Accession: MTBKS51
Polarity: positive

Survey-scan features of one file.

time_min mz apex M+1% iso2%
16.80 744.549 8.1e1 - -
16.80 701.555 8.0e1 - -
16.80 555.433 7.3e1 - -
16.80 570.572 5.6e1 - -
16.80 354.278 5.3e1 - -
16.80 368.299 4.5e1 - -
16.80 854.219 3.9e1 - -
16.81 509.456 1.0e2 - -
16.81 569.460 9.4e1 - -
16.81 533.456 9.2e1 - -
16.81 726.605 8.1e1 - -
16.81 864.229 7.6e1 - -
16.81 425.367 7.6e1 - -
16.81 788.583 7.2e1 - -
16.81 481.429 6.9e1 - -
16.81 411.350 6.8e1 - -
16.81 457.343 6.0e1 - -
16.81 718.684 4.6e1 - -
16.81 395.330 4.6e1 - -
16.82 445.312 1.3e2 - -
16.82 380.311 8.0e1 - -
16.82 490.414 7.7e1 - -
16.82 498.482 6.7e1 - -
16.82 697.562 6.5e1 - -
16.82 533.345 6.4e1 - -
16.82 381.313 6.3e1 - -
16.82 596.476 5.8e1 - -
16.82 486.377 5.7e1 - -
16.82 460.370 5.6e1 - -
16.82 832.605 4.6e1 - -
16.83 586.472 1.5e2 - -
16.83 616.549 1.4e2 - -
16.83 646.585 1.4e2 - -
16.83 506.446 1.1e2 - -
16.83 379.291 1.1e2 - -
16.83 579.542 9.8e1 - -
16.83 547.477 9.7e1 - -
16.83 499.384 9.5e1 - -
16.83 501.392 7.8e1 - -
16.83 660.472 6.6e1 - -
16.83 760.546 3.9e1 - -
16.84 542.425 1.3e2 - -
16.84 517.419 1.0e2 - -
16.84 503.404 1.0e2 - -
16.84 499.377 9.6e1 - -
16.84 461.366 9.5e1 - -
16.84 475.379 9.4e1 - -
16.84 638.633 7.5e1 - -
16.84 740.620 6.6e1 - -
16.84 497.366 6.6e1 - -
16.84 433.334 5.4e1 - -
16.84 417.302 5.4e1 - -
16.84 714.652 4.6e1 - -
16.84 791.564 4.3e1 - -
16.84 537.489 1.3e2 - -
16.84 441.351 1.2e2 - -
16.84 561.479 1.1e2 - -
16.84 702.515 1.1e2 - -
16.84 509.460 1.1e2 - -
16.84 478.411 9.9e1 - -
16.84 544.456 8.8e1 - -
16.84 726.596 6.8e1 - -
16.84 397.325 6.3e1 - -
16.84 539.419 5.6e1 - -
16.84 553.416 5.4e1 - -
16.85 532.460 1.3e2 - -
16.85 392.284 1.2e2 - -
16.85 746.541 9.4e1 - -
16.85 607.574 9.4e1 - -
16.85 609.588 8.7e1 - -
16.85 459.343 8.6e1 - -
16.85 639.523 8.1e1 - -
16.85 540.142 7.4e1 - -
16.85 426.383 5.5e1 - -
16.86 551.497 1.4e2 - -
16.86 523.466 1.3e2 - -
16.86 646.595 1.3e2 - -
16.86 636.612 1.2e2 - -
16.86 393.303 1.2e2 - -
16.86 559.458 1.1e2 - -
16.86 644.577 1.0e2 - -
16.86 481.411 1.0e2 - -
16.86 380.318 8.5e1 - -
16.86 599.478 8.1e1 - -
16.86 685.575 8.1e1 - -
16.86 649.618 7.3e1 - -
16.86 550.160 7.1e1 - -
16.86 419.318 6.2e1 - -
16.86 433.342 4.8e1 - -
16.86 355.283 4.5e1 - -
16.87 700.541 1.3e2 - -
16.87 512.400 1.3e2 - -
16.87 698.586 1.0e2 - -
16.87 643.533 9.3e1 - -
16.87 273.161 9.2e1 - -
16.87 465.388 9.1e1 - -
16.87 511.472 9.0e1 - -
16.87 504.423 8.3e1 - -
16.87 690.661 6.2e1 - -
16.87 498.488 6.2e1 - -
16.88 438.368 1.1e2 - -
16.88 597.470 7.3e1 - -
16.88 291.247 5.6e1 - -
16.88 368.295 4.2e1 - -
16.88 514.408 4.2e1 - -
16.88 322.282 4.1e1 - -
16.89 684.570 1.1e2 - -
16.89 577.518 1.0e2 - -
16.89 415.287 9.7e1 - -
16.89 686.630 7.3e1 - -
16.89 483.443 5.8e1 - -
16.89 619.408 4.9e1 - -
16.89 754.637 4.6e1 - -
16.90 554.537 1.4e2 - -
16.90 540.520 1.2e2 - -
16.90 526.521 9.2e1 - -
16.90 515.403 9.0e1 - -
16.90 313.229 6.4e1 - -
16.90 571.444 1.5e2 - -
16.90 556.433 1.3e2 - -
16.90 487.364 1.2e2 - -
16.90 609.572 1.1e2 - -
16.90 714.555 8.1e1 - -
16.90 678.656 7.9e1 - -
16.90 394.330 7.1e1 - -
16.90 486.384 6.3e1 - -
16.90 102.089 6.0e1 - -
16.90 663.630 5.8e1 - -
16.90 446.327 5.6e1 - -
16.90 672.492 5.4e1 - -
16.90 689.642 4.5e1 - -
16.90 707.655 4.3e1 - -
16.91 636.602 1.3e2 - -
16.91 535.472 1.3e2 - -
16.91 660.606 1.1e2 - -
16.91 527.407 9.5e1 - -
16.91 495.440 8.8e1 - -
16.91 545.456 8.6e1 - -
16.91 596.480 8.0e1 - -
16.91 611.166 7.3e1 - -
16.91 462.384 7.2e1 - -
16.92 631.520 1.2e2 - -
16.92 450.393 8.3e1 - -
16.92 474.372 6.2e1 - -
16.92 716.668 4.5e1 - -
16.92 484.478 4.5e1 - -
16.93 759.193 1.3e2 76 41
16.93 519.442 1.0e2 - -
16.93 624.614 9.5e1 - -
16.93 383.320 5.0e1 - -
16.93 749.522 4.4e1 - -
16.94 605.543 1.3e2 - -
16.94 619.565 1.0e2 - -
16.94 726.601 8.8e1 - -
16.94 502.411 7.2e1 - -
16.94 380.313 7.2e1 - -
16.94 661.472 6.3e1 - -
16.94 577.375 4.7e1 - -
16.95 549.490 1.1e2 - -
16.95 662.632 1.1e2 - -
16.95 393.306 1.0e2 - -
16.95 539.503 9.7e1 - -
16.95 555.439 8.4e1 - -
16.95 486.376 7.3e1 - -
16.95 403.287 6.3e1 - -
16.95 772.216 5.5e1 - -
16.95 773.209 4.1e1 - -
16.95 542.415 1.2e2 - -
16.95 551.510 1.2e2 - -
16.95 455.377 1.1e2 - -
16.95 678.646 9.4e1 - -
16.95 402.282 4.6e1 - -
16.95 368.301 4.0e1 - -
16.96 650.619 1.2e2 - -
16.96 466.410 1.1e2 - -
16.96 640.548 1.0e2 - -
16.96 423.334 7.2e1 - -
16.97 617.543 9.1e1 - -
16.97 745.562 6.4e1 - -
16.97 691.638 6.0e1 - -
16.97 377.295 5.4e1 - -
16.97 336.290 5.1e1 - -
16.98 702.186 1.4e2 - -
16.98 662.622 1.3e2 - -
16.98 558.462 1.2e2 - -
16.98 540.532 1.1e2 - -
16.98 544.452 1.0e2 - -
16.98 672.507 7.8e1 - -
16.98 408.349 6.4e1 - -
16.98 474.380 5.9e1 - -
16.98 704.668 5.6e1 - -
16.98 704.514 5.6e1 - -
16.98 725.596 5.6e1 - -
16.98 674.504 5.5e1 - -
16.98 434.356 4.4e1 - -
16.99 704.185 9.6e1 - -
16.99 701.536 9.1e1 - -
16.99 567.437 6.8e1 - -
16.99 805.426 6.0e1 - -
17.00 673.568 9.0e1 - -
17.00 481.427 8.3e1 - -
17.00 898.741 7.3e1 - -
17.00 705.497 6.1e1 - -
17.00 383.329 5.6e1 - -
17.00 433.341 5.3e1 - -
17.01 226.177 1.4e2 - -
17.01 384.341 1.1e2 - -
17.01 473.353 1.0e2 - -
17.01 525.486 9.5e1 - -
17.01 175.146 7.5e1 - -
17.01 533.356 5.7e1 - -
17.01 698.584 1.4e2 - -
17.01 322.305 1.3e2 - -
17.01 674.619 1.2e2 - -
17.01 699.576 1.1e2 - -
17.01 193.156 9.8e1 - -
17.01 266.169 8.7e1 - -
17.01 211.168 7.9e1 - -
17.01 250.175 7.8e1 - -
17.01 209.154 7.3e1 - -
17.01 173.132 5.0e1 - -
17.02 519.438 1.1e2 - -
17.02 714.593 1.1e2 - -
17.02 352.313 1.0e2 - -
17.02 489.396 9.3e1 - -
17.02 533.462 9.1e1 - -
17.02 668.567 8.5e1 - -
17.02 407.328 8.2e1 - -
17.02 719.523 6.2e1 - -
17.02 409.340 5.4e1 - -
17.03 557.435 1.4e2 - -
17.03 609.573 1.3e2 - -
17.03 593.554 1.3e2 - -
17.03 626.537 1.3e2 - -
17.03 613.495 1.2e2 - -
17.03 585.473 1.2e2 - -
17.03 487.371 1.2e2 - -
17.03 657.539 1.1e2 - -
17.03 366.318 1.1e2 - -
17.03 568.454 1.1e2 - -
17.03 493.424 1.1e2 - -
17.03 561.489 1.1e2 - -
17.03 504.431 1.1e2 - -
17.03 595.575 1.0e2 - -
17.03 476.400 9.9e1 - -
17.03 467.411 9.8e1 - -
17.03 447.347 9.7e1 - -
17.03 746.542 9.7e1 - -
17.03 514.417 7.8e1 - -
17.03 488.385 7.7e1 - -
17.03 644.463 7.1e1 - -
17.03 716.516 6.2e1 - -
17.03 426.381 4.5e1 - -
17.04 587.477 1.3e2 - -
17.04 507.439 1.2e2 - -
17.04 700.536 1.2e2 - -
17.04 621.589 1.1e2 - -
17.04 619.430 7.4e1 - -
17.04 470.447 5.2e1 - -
17.05 660.602 1.2e2 - -
17.05 671.548 1.1e2 - -
17.05 449.367 1.1e2 - -
17.05 624.614 1.1e2 - -
17.05 459.340 1.1e2 - -
17.05 569.449 1.1e2 - -
17.05 443.326 9.0e1 - -
17.05 436.371 7.8e1 - -
17.05 663.460 7.6e1 - -
17.05 788.581 7.1e1 - -
17.05 710.619 7.1e1 - -
17.05 489.321 6.4e1 - -
17.05 456.431 5.9e1 - -
17.05 427.377 5.6e1 - -
17.06 540.524 1.4e2 - -
17.06 577.516 1.4e2 - -
17.06 480.424 1.4e2 - -
17.06 424.356 1.3e2 - -
17.06 521.458 1.3e2 - -
17.06 624.604 1.3e2 - -
17.06 479.412 1.2e2 - -
17.06 598.493 1.1e2 - -
17.06 499.391 1.0e2 - -
17.06 415.295 9.1e1 - -
17.06 481.432 8.7e1 - -
17.06 686.625 8.0e1 - -
17.06 689.510 8.0e1 - -
17.06 665.636 6.8e1 - -
17.06 761.201 6.1e1 - -
17.06 789.591 5.9e1 - -
17.06 782.637 5.3e1 - -
17.06 367.312 5.1e1 - -
17.06 523.474 1.3e2 - -
17.06 526.516 1.3e2 - -
17.06 527.418 1.3e2 - -
17.06 473.356 1.1e2 - -
17.06 461.365 1.1e2 - -
17.06 512.496 1.0e2 - -
17.06 654.556 1.0e2 - -
17.06 515.404 1.0e2 - -
17.06 525.498 8.8e1 - -
17.06 450.393 8.5e1 - -
17.06 481.332 7.4e1 - -
17.06 718.681 6.4e1 - -
17.06 747.560 6.0e1 - -
17.06 755.615 5.8e1 - -
17.06 584.583 5.7e1 - -
17.07 546.475 1.4e2 - -
17.07 483.408 1.3e2 - -
17.07 498.385 1.3e2 - -
17.07 452.393 1.3e2 - -
17.07 575.502 9.6e1 - -
17.07 658.606 8.9e1 - -
17.07 541.424 8.8e1 - -
17.07 661.617 7.9e1 - -
17.07 663.623 7.9e1 - -
17.07 583.574 7.8e1 - -
17.07 354.283 7.2e1 - -
17.07 395.332 7.0e1 - -
17.07 537.146 5.9e1 - -
17.07 369.305 5.4e1 - -
17.07 832.610 5.4e1 - -
17.07 368.305 5.0e1 - -
17.08 492.428 1.3e2 - -
17.08 569.465 1.1e2 - -
17.08 439.380 1.0e2 - -
17.08 616.441 9.3e1 - -
17.08 371.287 7.5e1 - -
17.08 448.367 7.2e1 - -
17.08 692.670 7.1e1 - -
17.08 688.506 7.0e1 - -
17.08 659.602 7.0e1 - -
17.08 584.590 5.4e1 - -
17.09 512.396 1.4e2 - -
17.09 637.580 1.2e2 - -
17.09 533.458 1.1e2 - -
17.09 652.640 9.7e1 - -
17.09 540.420 7.8e1 - -
17.09 420.326 7.4e1 - -
17.09 381.314 7.3e1 - -
17.09 553.435 6.0e1 - -
17.09 392.286 5.9e1 - -
17.09 772.210 4.0e1 - -
17.10 621.582 1.4e2 - -
17.10 557.444 1.4e2 - -
17.10 559.462 1.1e2 - -
17.10 581.556 1.0e2 - -
17.10 688.637 1.0e2 - -
17.10 545.452 9.7e1 - -
17.10 423.337 8.8e1 - -
17.10 405.307 8.2e1 - -
17.10 617.450 7.8e1 - -
17.10 638.500 7.1e1 - -
17.10 444.335 5.0e1 - -
17.10 427.386 4.8e1 - -
17.11 633.575 1.2e2 - -
17.11 504.426 1.1e2 - -
17.11 475.381 1.1e2 - -
17.11 466.415 1.0e2 - -
17.11 394.333 7.1e1 - -
17.11 402.280 6.1e1 - -
17.11 336.283 5.2e1 - -
17.11 675.485 5.0e1 - -
17.11 761.189 4.4e1 - -
17.12 579.535 1.5e2 - -
17.12 530.433 1.3e2 - -
17.12 465.395 1.1e2 - -
17.12 491.412 1.1e2 - -
17.12 671.561 1.0e2 - -
17.12 437.365 9.3e1 - -
17.12 499.381 8.8e1 - -
17.12 474.373 7.7e1 - -
17.12 639.624 6.0e1 - -
17.12 433.335 5.8e1 - -
17.12 532.457 1.4e2 - -
17.12 558.469 1.3e2 - -
17.12 451.381 1.1e2 - -
17.12 703.527 1.1e2 - -
17.12 464.400 1.0e2 - -
17.12 672.605 1.0e2 - -
17.12 661.484 8.2e1 - -
17.12 435.353 7.5e1 - -
17.12 597.485 7.3e1 - -
17.12 470.440 6.9e1 - -
17.12 527.514 6.7e1 - -
17.12 500.393 6.6e1 - -
17.12 383.321 6.1e1 - -
17.12 768.637 5.7e1 - -
17.12 707.472 5.0e1 - -
17.12 103.957 4.1e1 - -
17.13 519.441 1.3e2 - -
17.13 512.497 1.1e2 - -
17.13 641.526 1.1e2 - -
17.13 613.505 1.0e2 - -
17.13 568.454 9.7e1 - -
17.13 583.456 9.5e1 - -
17.13 420.319 9.0e1 - -
17.13 701.541 8.7e1 - -
17.13 500.497 4.1e1 - -
17.14 684.571 1.5e2 - -
17.14 542.416 1.5e2 - -
